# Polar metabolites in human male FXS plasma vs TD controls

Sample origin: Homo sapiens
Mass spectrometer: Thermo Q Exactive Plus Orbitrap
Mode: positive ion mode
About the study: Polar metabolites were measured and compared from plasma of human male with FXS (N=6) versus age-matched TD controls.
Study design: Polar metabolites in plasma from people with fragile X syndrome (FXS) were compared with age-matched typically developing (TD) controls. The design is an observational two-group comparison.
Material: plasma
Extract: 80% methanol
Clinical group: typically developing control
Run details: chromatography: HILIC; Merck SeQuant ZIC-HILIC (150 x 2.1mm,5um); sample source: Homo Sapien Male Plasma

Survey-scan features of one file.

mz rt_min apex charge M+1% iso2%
124.087 6.36 4.3e6 - - -
129.102 6.36 1.8e6 - - -
140.118 6.36 1.7e6 - - -
198.052 6.36 7.0e5 - - -
127.050 6.39 7.3e5 - - -
170.092 6.41 1.4e7 1 8 1
130.086 6.41 3.9e6 1 6 -
87.092 6.41 1.4e6 - - -
84.081 6.41 9.0e5 - - -
116.071 6.41 8.6e5 - - -
119.090 6.44 3.0e6 - - -
123.103 6.46 7.5e5 - - -
72.081 6.48 2.0e7 1 5 -
146.081 6.51 1.7e7 1 7 1
136.062 6.51 7.8e6 1 7 2
113.108 6.51 4.3e6 - - -
127.087 6.51 1.3e6 - - -
100.076 6.51 1.1e6 1 7 -
111.092 6.51 9.3e5 - - -
123.055 6.53 3.1e6 - - -
140.118 6.53 1.9e6 - - -
126.103 6.53 1.4e6 - - -
194.084 6.53 7.3e5 - - -
90.092 6.58 1.4e6 - - -
70.066 6.60 7.1e6 - - -
138.102 6.60 3.8e6 - - -
121.087 6.60 1.9e6 - - -
114.103 6.60 5.1e5 - - -
147.113 6.63 3.3e6 1 7 -
104.107 6.67 4.1e6 - - -
124.087 6.67 2.5e6 - - -
136.076 6.67 1.8e6 - - -
71.069 6.67 1.2e6 - - -
116.071 6.70 2.7e8 1 0 -
117.074 6.70 1.5e7 1 2 -
121.087 6.70 5.1e6 - - -
90.092 6.70 2.4e6 1 6 -
250.051 6.70 2.4e6 1 8 -
203.139 6.70 1.2e6 1 9 -
74.079 6.70 6.0e5 - - -
234.077 6.72 2.4e6 1 9 -
116.066 6.75 1.8e6 - - -
157.097 6.75 5.7e5 - - -
70.066 6.77 1.8e7 - - -
116.084 6.77 4.9e5 - - -
182.081 6.79 8.7e6 1 10 -
136.076 6.79 3.3e6 1 8 -
165.054 6.79 2.7e6 1 12 -
87.092 6.79 1.7e6 - - -
123.044 6.79 1.3e6 1 8 -
241.154 6.79 8.0e5 1 12 -
119.049 6.79 7.3e5 1 9 -
147.044 6.79 7.2e5 - - -
189.123 6.79 5.0e5 1 12 -
74.097 6.82 6.2e6 - - -
104.118 6.82 2.6e6 1 6 -
117.068 6.82 7.0e5 1 9 -
188.101 6.82 5.9e5 - - -
125.071 6.84 1.7e6 - - -
91.055 6.84 6.1e5 - - -
205.118 6.86 1.9e6 1 8 -
136.062 6.91 6.0e6 - - -
123.040 6.91 7.0e5 - - -
139.018 6.91 4.9e5 - - -
123.055 6.94 3.1e6 - - -
122.081 6.96 1.0e7 1 5 1
88.076 6.96 9.2e6 - - -
229.154 6.96 8.1e6 1 11 -
105.102 6.96 7.9e6 1 5 -
74.097 6.96 6.4e6 - - -
140.118 6.96 1.9e6 - - -
233.124 6.96 7.0e5 - - -
143.081 6.98 5.7e5 - - -
249.108 7.01 2.3e6 1 11 -
139.123 7.01 7.9e5 - - -
124.087 7.03 2.5e6 - - -
104.107 7.05 4.5e6 - - -
162.121 7.05 1.8e6 - - -
111.092 7.05 9.9e5 1 12 -
154.134 7.05 6.1e5 - - -
162.112 7.10 5.9e8 1 8 1
163.109 7.10 2.2e6 - - -
102.092 7.10 1.6e6 1 7 -
103.039 7.10 1.0e6 - - -
162.099 7.15 5.7e5 - - -
146.117 7.17 1.9e7 1 7 -
127.123 7.17 1.5e6 1 13 -
197.089 7.17 7.5e5 - - -
162.045 7.17 5.5e5 - - -
160.133 7.20 2.5e7 1 8 -
175.107 7.20 8.7e6 1 8 -
138.102 7.20 3.1e6 - - -
129.102 7.20 1.8e6 1 9 -
144.102 7.20 1.7e6 - - -
140.118 7.20 1.6e6 - - -
129.066 7.20 8.5e5 - - -
166.053 7.20 5.7e5 - - -
112.076 7.22 5.6e5 - - -
130.159 7.27 9.5e5 - - -
104.071 7.29 2.1e6 1 4 -
123.055 7.31 4.3e6 - - -
104.107 7.31 3.1e6 - - -
111.092 7.31 9.2e5 - - -
124.087 7.34 2.4e6 - - -
129.102 7.34 1.3e6 - - -
252.144 7.34 8.0e5 - - -
113.107 7.36 2.9e6 - - -
259.092 7.36 2.0e6 1 10 -
168.069 7.36 8.7e5 - - -
136.062 7.39 7.4e6 - - -
138.102 7.39 2.4e6 - - -
115.087 7.39 1.1e6 1 8 -
276.144 7.39 1.1e6 1 13 -
194.084 7.39 6.0e5 - - -
168.076 7.41 6.5e5 - - -
212.095 7.43 3.6e7 1 7 5
262.128 7.46 5.7e5 1 10 -
158.154 7.46 5.4e5 - - -
191.102 7.48 6.2e6 1 7 -
90.055 7.55 1.1e6 - - -
189.123 7.55 6.3e5 1 10 -
239.106 7.55 5.0e5 - - -
188.103 7.58 1.9e6 1 7 -
111.092 7.58 8.1e5 - - -
252.107 7.60 1.4e6 1 13 -
90.092 7.60 1.0e6 - - -
194.102 7.62 3.0e6 - - -
174.087 7.62 8.0e5 1 8 -
205.068 7.62 5.8e5 - - -
205.082 7.65 1.5e6 1 8 -
235.092 7.67 9.3e6 1 9 1
124.087 7.67 1.9e6 - - -
140.118 7.70 2.3e6 - - -
122.081 7.72 9.3e6 - - -
111.055 7.72 9.3e5 - - -
127.087 7.77 1.6e6 - - -
120.066 7.79 8.3e6 1 4 -
140.118 7.79 2.5e6 1 8 -
74.061 7.79 2.2e6 - - -
102.055 7.79 2.0e6 1 5 -
141.102 7.79 1.2e6 - - -
195.113 7.79 1.0e6 - - -
213.123 7.79 9.1e5 - - -
177.102 7.79 6.3e5 - - -
231.134 7.79 6.2e5 - - -
88.076 7.81 1.1e7 - - -
105.102 7.81 1.1e7 1 4 -
72.081 7.81 1.8e6 1 6 -
126.103 7.81 1.6e6 - - -
318.129 7.81 7.8e5 - - -
144.113 7.81 6.2e5 - - -
156.077 7.84 1.3e8 1 0 -
110.071 7.84 3.8e7 1 5 -
157.080 7.84 8.2e6 1 2 -
162.097 7.84 5.3e6 - - -
106.086 7.84 4.4e6 1 5 -
93.045 7.84 1.5e6 - - -
115.088 7.84 1.2e6 - - -
88.076 7.86 1.2e7 1 5 -
95.061 7.86 2.2e6 1 6 -
124.087 7.86 2.1e6 - - -
157.074 7.86 1.4e6 1 7 -
111.055 7.89 6.5e6 1 5 -
178.058 7.89 6.2e6 1 6 -
104.107 7.89 3.1e6 - - -
138.102 7.89 3.0e6 - - -
87.092 7.89 2.6e6 - - -
114.066 7.89 1.7e6 - - -
220.108 7.89 1.3e6 1 10 8
166.097 7.89 1.2e6 1 12 -
202.097 7.89 1.0e6 - - -
152.118 7.89 1.0e6 - - -
203.175 7.89 1.0e6 - - -
238.118 7.89 8.4e5 - - -
212.139 7.89 8.0e5 - - -
250.093 7.89 6.5e5 - - -
134.071 7.89 5.4e5 - - -
104.118 7.91 4.9e6 - - -
112.087 7.91 1.5e6 1 6 -
125.071 7.91 1.2e6 - - -
230.150 7.91 7.9e5 - - -
132.077 7.98 8.4e7 1 4 1
258.110 7.98 6.1e6 1 7 -
133.074 7.98 9.7e5 - - -
90.055 8.00 1.3e7 1 4 -
104.107 8.00 4.1e6 - - -
114.066 8.00 2.4e6 - - -
127.087 8.00 1.7e6 1 7 -
126.103 8.00 1.4e6 - - -
136.048 8.00 8.7e5 - - -
114.103 8.00 7.8e5 - - -
296.065 8.00 6.6e5 - - -
200.044 8.00 5.4e5 - - -
250.051 8.03 3.7e6 - - -
203.052 8.03 2.1e6 1 8 -
280.092 8.03 1.8e6 1 9 -
156.042 8.03 1.4e6 - - -
140.068 8.03 1.3e6 - - -
154.058 8.03 6.4e5 - - -
281.029 8.03 6.3e5 - - -
